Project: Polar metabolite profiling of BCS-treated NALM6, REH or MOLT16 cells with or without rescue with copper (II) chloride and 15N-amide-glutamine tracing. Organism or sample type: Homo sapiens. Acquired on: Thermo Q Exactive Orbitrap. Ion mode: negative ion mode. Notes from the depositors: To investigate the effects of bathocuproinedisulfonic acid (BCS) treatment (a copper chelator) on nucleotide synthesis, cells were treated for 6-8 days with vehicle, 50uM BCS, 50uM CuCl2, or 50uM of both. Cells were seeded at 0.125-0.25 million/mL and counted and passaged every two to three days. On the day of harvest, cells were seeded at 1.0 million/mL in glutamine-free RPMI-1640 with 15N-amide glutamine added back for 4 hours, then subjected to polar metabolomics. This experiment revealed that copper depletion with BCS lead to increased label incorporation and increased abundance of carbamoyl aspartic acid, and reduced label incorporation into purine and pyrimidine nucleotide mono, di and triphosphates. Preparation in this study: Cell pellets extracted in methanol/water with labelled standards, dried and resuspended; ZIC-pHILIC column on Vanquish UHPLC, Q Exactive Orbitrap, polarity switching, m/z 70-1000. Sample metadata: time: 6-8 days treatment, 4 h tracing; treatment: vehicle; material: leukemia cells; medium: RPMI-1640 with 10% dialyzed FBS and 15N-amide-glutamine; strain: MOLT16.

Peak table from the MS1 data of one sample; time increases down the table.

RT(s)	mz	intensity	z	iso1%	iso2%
592	349.042	8.6e5	-	-	-
592	88.988	8.4e5	-	-	-
592	98.025	3.2e5	-	-	-
592	199.992	2.1e5	-	-	-
592	102.028	1.7e5	-	-	-
593	335.063	5.9e5	1	14	-
593	477.070	3.7e5	-	-	-
593	558.065	1.4e5	-	-	-
593	307.065	2.3e6	1	8	5
593	160.027	3.9e5	-	-	-
593	409.009	3.2e5	-	-	-
593	251.526	2.2e5	-	-	-
593	153.032	2.1e5	-	-	-
593	123.058	2.0e5	-	-	-
593	453.016	2.0e5	-	-	-
593	128.009	1.5e5	-	-	-
593	227.203	1.5e5	-	-	-
593	179.047	1.5e5	-	-	-
593	363.057	1.5e5	-	-	-
593	152.037	1.4e5	-	-	-
593	226.084	1.4e5	-	-	-
595	320.063	2.5e6	1	13	3
595	347.039	8.5e5	-	-	-
595	259.058	6.7e5	1	10	-
595	339.960	4.6e5	-	-	-
595	242.177	3.8e5	-	-	-
595	675.070	2.9e5	1	30	-
595	247.094	2.8e5	-	-	-
595	172.959	2.4e5	-	-	-
595	197.058	2.3e5	-	-	-
595	248.091	2.0e5	-	-	-
595	380.065	2.0e5	-	-	-
595	116.037	1.9e5	-	-	-
595	318.047	1.7e5	-	-	-
595	115.042	1.6e5	-	-	-
596	99.009	1.9e6	-	-	-
596	251.024	8.5e5	-	-	-
596	144.032	4.3e5	-	-	-
596	364.070	4.2e5	-	-	-
596	126.021	3.9e5	-	-	-
596	413.067	2.5e5	-	-	-
596	717.065	2.3e5	-	-	-
596	362.055	2.3e5	-	-	-
596	189.005	1.8e5	-	-	-
596	108.005	1.7e5	-	-	-
596	198.987	1.5e5	-	-	-
596	201.053	1.4e5	-	-	-
598	431.077	1.6e6	1	19	-
598	291.084	1.2e6	1	10	-
598	213.003	6.1e5	-	-	-
598	165.061	6.0e5	-	-	-
598	175.086	5.7e5	-	-	-
598	487.101	3.6e5	1	32	-
598	143.109	2.9e5	-	-	-
598	81.046	2.3e5	-	-	-
598	115.078	1.6e5	-	-	-
598	155.037	1.6e5	-	-	-
599	275.042	1.4e6	-	-	-
599	71.014	8.5e5	-	-	-
599	88.988	6.7e5	-	-	-
599	72.993	6.6e5	-	-	-
599	189.053	3.9e5	-	-	-
599	171.141	1.7e5	-	-	-
599	385.016	1.7e5	-	-	-
599	151.053	1.6e5	-	-	-
599	186.039	1.5e5	-	-	-
599	378.067	1.4e5	-	-	-
600	475.067	1.3e6	1	28	-
600	428.028	1.6e5	-	-	-
601	319.031	8.5e5	-	-	-
601	199.026	2.9e5	-	-	-
601	119.000	2.5e5	-	-	-
601	248.078	2.4e5	-	-	-
601	232.047	2.3e5	-	-	-
601	116.985	1.8e5	-	-	-
602	259.023	1.4e5	-	-	-
602	359.063	3.1e5	-	-	-
602	529.085	1.9e5	-	-	-
602	276.045	1.7e5	-	-	-
602	234.026	1.6e5	-	-	-
602	457.057	1.5e5	-	-	-
604	263.041	4.2e5	-	-	-
604	175.089	3.9e5	-	-	-
604	383.065	3.4e5	-	-	-
604	249.062	3.3e5	-	-	-
604	267.073	3.2e5	-	-	-
604	353.054	1.8e5	-	-	-
604	131.037	1.8e5	-	-	-
604	109.042	1.5e5	-	-	-
605	83.014	1.8e6	-	-	-
605	382.081	7.0e5	-	-	-
605	191.093	2.8e5	-	-	-
605	495.081	2.2e5	-	-	-
607	274.058	8.1e5	-	-	-
607	88.012	6.4e5	-	-	-
607	229.036	2.6e5	-	-	-
607	447.090	2.0e5	-	-	-
607	221.031	1.8e5	-	-	-
608	426.023	1.9e6	-	-	-
608	381.084	1.7e5	-	-	-
608	218.031	1.9e6	-	-	-
608	128.037	1.5e6	-	-	-
608	289.021	5.3e5	1	23	-
608	381.543	2.6e5	-	-	-
608	555.064	1.7e5	-	-	-
608	219.052	1.7e5	-	-	-
609	339.058	8.3e5	-	-	-
609	122.993	3.1e5	-	-	-
609	209.040	2.9e5	-	-	-
609	481.040	1.7e5	2	49	-
609	93.035	1.5e5	-	-	-
609	275.061	1.4e5	-	-	-
611	302.534	1.4e6	2	30	-
611	129.016	6.3e5	-	-	-
611	318.095	2.5e5	-	-	-
611	487.022	2.4e5	-	-	-
611	293.998	1.4e5	-	-	-
612	217.017	1.5e6	-	-	-
612	363.038	1.2e6	-	-	-
612	365.054	9.3e5	-	-	-
612	128.001	8.3e5	-	-	-
612	601.072	7.7e5	1	28	-
612	380.053	7.0e5	-	-	-
612	362.042	5.4e5	-	-	-
612	387.068	4.7e5	-	-	-
612	390.049	4.3e5	-	-	-
612	383.067	4.1e5	-	-	-
612	613.141	3.8e5	1	46	-
612	583.061	3.7e5	1	32	-
612	424.055	3.2e5	-	-	-
612	100.989	2.9e5	-	-	-
612	407.063	2.8e5	-	-	-
612	425.074	2.8e5	-	-	-
612	175.087	2.7e5	-	-	-
612	397.043	2.5e5	-	-	-
612	619.039	2.2e5	-	-	-
612	229.977	1.9e5	-	-	-
612	539.071	1.9e5	-	-	-
612	386.056	1.7e5	-	-	-
612	408.827	1.7e5	-	-	-
612	600.075	1.7e5	-	-	-
612	234.063	1.6e5	-	-	-
612	258.985	1.6e5	-	-	-
612	418.044	1.5e5	-	-	-
612	348.058	1.5e5	-	-	-
612	351.039	1.5e5	-	-	-
612	407.006	1.4e5	-	-	-
612	290.053	1.4e5	-	-	-
612	142.016	1.4e5	-	-	-
612	375.057	1.4e5	-	-	-
614	88.012	1.5e6	-	-	-
614	191.029	1.1e6	-	-	-
614	190.950	7.8e5	-	-	-
614	146.984	7.5e5	-	-	-
614	191.090	7.0e5	-	-	-
614	347.043	4.7e5	-	-	-
614	209.041	4.5e5	-	-	-
614	102.028	4.4e5	-	-	-
614	191.036	3.7e5	-	-	-
614	217.036	3.1e5	-	-	-
614	113.007	3.0e5	-	-	-
614	186.954	2.7e5	-	-	-
614	609.078	2.4e5	-	-	-
614	199.172	2.3e5	-	-	-
614	110.993	2.1e5	-	-	-
614	86.025	1.8e5	-	-	-
614	522.991	1.4e5	-	-	-
614	628.057	1.4e5	-	-	-
615	343.029	7.9e5	-	-	-
615	361.018	6.2e5	1	19	-
615	131.025	1.2e6	-	-	-
615	147.025	1.2e6	-	-	-
615	73.030	9.6e5	-	-	-
615	502.982	8.6e5	-	-	-
615	379.030	5.0e5	-	-	-
615	618.034	3.8e5	-	-	-
615	136.035	2.9e5	-	-	-
615	422.077	2.7e5	-	-	-
615	263.018	2.6e5	-	-	-
615	636.045	2.3e5	-	-	-
615	655.060	2.2e5	-	-	-
615	637.049	2.1e5	-	-	-
615	131.027	1.9e5	-	-	-
615	301.018	1.9e5	-	-	-
615	511.076	1.6e5	-	-	-
615	383.022	1.4e5	-	-	-
615	295.068	1.4e5	-	-	-
616	409.073	2.4e5	-	-	-
616	398.058	1.9e5	-	-	-
616	409.022	1.8e5	-	-	-
617	75.009	2.9e6	-	-	-
617	425.004	2.5e6	1	15	4
617	599.021	8.8e5	1	23	-
617	405.029	8.5e5	-	-	-
617	103.004	8.2e5	-	-	-
617	208.047	7.8e5	-	-	-
617	361.040	7.7e5	-	-	-
617	129.017	7.0e5	-	-	-
617	530.101	6.0e5	-	-	-
617	216.021	3.8e5	-	-	-
